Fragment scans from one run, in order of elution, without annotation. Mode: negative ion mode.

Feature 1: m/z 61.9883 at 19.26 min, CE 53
61.988 = 100

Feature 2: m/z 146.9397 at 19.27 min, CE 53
52.503 = 5;
58.346 = 5;
61.988 = 100;
69.988 = 6;
71.242 = 5;
73.439 = 4;
89.025 = 9;
138.385 = 6

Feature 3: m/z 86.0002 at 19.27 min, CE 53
62.566 = 41;
81.161 = 39;
83.694 = 43;
86.000 = 100

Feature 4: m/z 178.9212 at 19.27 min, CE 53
57.975 = 100;
71.712 = 96;
76.154 = 73;
117.132 = 91

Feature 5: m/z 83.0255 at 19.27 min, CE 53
52.916 = 33;
53.273 = 33;
55.241 = 43;
59.636 = 35;
60.100 = 40;
63.143 = 38;
68.751 = 38;
69.579 = 35;
83.026 = 100

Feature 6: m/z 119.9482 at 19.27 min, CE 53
51.256 = 14;
57.585 = 16;
61.988 = 100;
65.453 = 13;
68.747 = 15;
70.089 = 15;
74.542 = 15

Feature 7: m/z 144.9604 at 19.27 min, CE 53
54.148 = 84;
55.617 = 76;
99.000 = 100;
111.809 = 90;
131.307 = 91

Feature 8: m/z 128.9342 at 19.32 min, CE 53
56.802 = 48;
61.783 = 50;
84.944 = 100;
97.814 = 69

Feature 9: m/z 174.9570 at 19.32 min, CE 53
61.988 = 29;
90.972 = 45;
118.967 = 100;
123.123 = 15;
146.962 = 76

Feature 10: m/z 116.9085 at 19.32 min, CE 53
71.050 = 51;
73.030 = 60;
73.953 = 52;
75.986 = 43;
94.006 = 49;
99.927 = 100

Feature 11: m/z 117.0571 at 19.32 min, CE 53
71.050 = 70;
73.030 = 53;
77.931 = 44;
79.063 = 43;
99.927 = 100

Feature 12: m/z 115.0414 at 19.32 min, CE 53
54.520 = 89;
62.393 = 77;
68.290 = 83;
72.104 = 87;
91.187 = 100

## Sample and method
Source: Rattus norvegicus
Instrument: Thermo Q Exactive Orbitrap
Time: 3 weeks treatment
Material: serum
Dose: 15 mg/kg/day
Health: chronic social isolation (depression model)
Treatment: fluoxetine
Sample: group: Chronic social isolation
Data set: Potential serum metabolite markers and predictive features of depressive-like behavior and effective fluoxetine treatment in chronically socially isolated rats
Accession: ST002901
